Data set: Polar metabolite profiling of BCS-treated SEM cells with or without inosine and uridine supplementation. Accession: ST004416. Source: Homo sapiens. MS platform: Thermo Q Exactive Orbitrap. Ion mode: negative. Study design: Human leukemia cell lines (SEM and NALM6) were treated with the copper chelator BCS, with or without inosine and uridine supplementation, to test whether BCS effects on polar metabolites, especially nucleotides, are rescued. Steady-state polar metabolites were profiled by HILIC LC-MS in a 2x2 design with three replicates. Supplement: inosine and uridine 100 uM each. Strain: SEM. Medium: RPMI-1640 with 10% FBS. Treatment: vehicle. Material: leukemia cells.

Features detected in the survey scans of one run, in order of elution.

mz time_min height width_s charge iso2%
361.022 7.44 2.3e5 15 - -
142.016 7.44 1.5e5 31 - -
373.078 7.44 1.5e5 29 - -
379.032 7.46 7.5e5 21 1 -
344.031 7.46 5.3e5 12 - -
158.995 7.46 4.5e5 21 - -
202.974 7.46 3.6e5 13 - -
136.864 7.46 3.5e5 25 - -
308.099 7.46 3.0e5 20 - -
402.117 7.46 2.6e5 14 - -
305.015 7.46 2.4e5 18 - -
378.036 7.46 2.3e5 18 - -
86.001 7.46 2.0e5 12 - -
285.025 7.46 1.7e5 20 - -
390.048 7.46 1.7e5 18 - -
384.050 7.46 1.6e5 7 - -
395.083 7.46 1.6e5 16 - -
144.969 7.48 9.6e5 17 - -
281.051 7.48 8.2e5 34 - -
145.005 7.48 6.6e5 18 - -
75.009 7.48 3.8e5 9 - -
148.023 7.48 3.6e5 20 - -
467.085 7.48 2.7e5 22 - -
214.013 7.48 2.1e5 14 - -
248.973 7.48 1.6e5 12 - -
299.022 7.48 1.2e5 14 - -
139.995 7.48 1.1e5 20 - -
144.971 7.50 8.3e5 21 - -
145.007 7.52 1.2e6 18 - -
145.060 7.52 9.6e5 10 - -
145.025 7.52 7.3e5 21 - -
175.015 7.52 7.1e5 17 - -
664.119 7.52 5.7e5 16 - -
243.083 7.52 2.1e5 18 - -
256.096 7.52 2.1e5 12 - -
351.074 7.52 1.8e5 20 - -
197.023 7.52 1.5e5 13 - -
196.987 7.54 7.6e5 16 - -
215.033 7.54 5.8e5 16 - -
222.992 7.54 3.5e5 21 - -
234.062 7.54 2.4e5 16 - -
180.988 7.54 1.3e5 13 - -
219.052 7.56 8.0e5 23 - -
329.032 7.56 6.9e5 13 - -
198.984 7.56 3.6e5 17 - -
124.989 7.56 2.8e5 23 - -
178.976 7.56 2.3e5 10 - -
152.997 7.56 2.2e5 24 - -
289.020 7.56 1.2e5 15 - -
247.046 7.58 6.9e5 36 - -
320.051 7.58 2.4e5 33 - -
134.047 7.58 2.2e5 11 - -
199.026 7.58 2.0e5 18 - -
313.033 7.58 1.1e5 23 - -
383.047 7.60 1.4e6 15 1 -
278.998 7.60 1.2e6 10 - -
92.928 7.60 7.8e5 16 - -
83.014 7.60 6.8e5 36 - -
294.069 7.60 5.9e5 14 - -
318.052 7.60 5.2e5 43 - -
75.009 7.60 5.1e5 5 - -
228.010 7.60 4.6e5 16 - -
183.007 7.60 3.2e5 20 - -
144.185 7.60 2.5e5 7 - -
291.072 7.60 2.4e5 22 - -
293.051 7.60 2.3e5 36 - -
145.853 7.60 2.2e5 16 - -
515.089 7.60 2.1e5 18 - -
328.036 7.60 1.7e5 8 - -
354.057 7.60 1.6e5 8 - -
321.046 7.62 1.2e6 21 - -
226.013 7.62 1.2e6 27 - -
130.024 7.62 9.3e5 24 1 -
130.052 7.62 8.9e5 33 - -
319.031 7.62 6.0e5 14 - -
94.925 7.62 5.8e5 11 - -
193.025 7.62 4.5e5 8 - -
86.001 7.62 4.5e5 7 - -
217.036 7.62 3.4e5 18 - -
395.064 7.62 3.0e5 21 - -
246.057 7.62 2.5e5 17 - -
423.059 7.62 2.5e5 14 - -
187.026 7.62 2.4e5 22 - -
183.014 7.62 1.9e5 35 - -
356.055 7.62 1.9e5 13 - -
246.026 7.62 1.8e5 8 - -
432.127 7.62 1.4e5 15 - -
367.973 7.62 1.3e5 39 - -
357.067 7.63 1.0e6 10 - -
112.989 7.63 8.9e5 36 - -
118.052 7.63 7.2e5 14 - -
390.036 7.63 6.6e5 33 - -
391.088 7.63 6.5e5 16 - -
145.003 7.63 5.7e5 14 - -
244.023 7.63 5.5e5 16 - -
148.035 7.63 4.5e5 54 - -
233.067 7.63 4.2e5 32 - -
401.057 7.63 4.0e5 15 - -
275.041 7.63 3.8e5 33 - -
175.009 7.63 3.4e5 7 - -
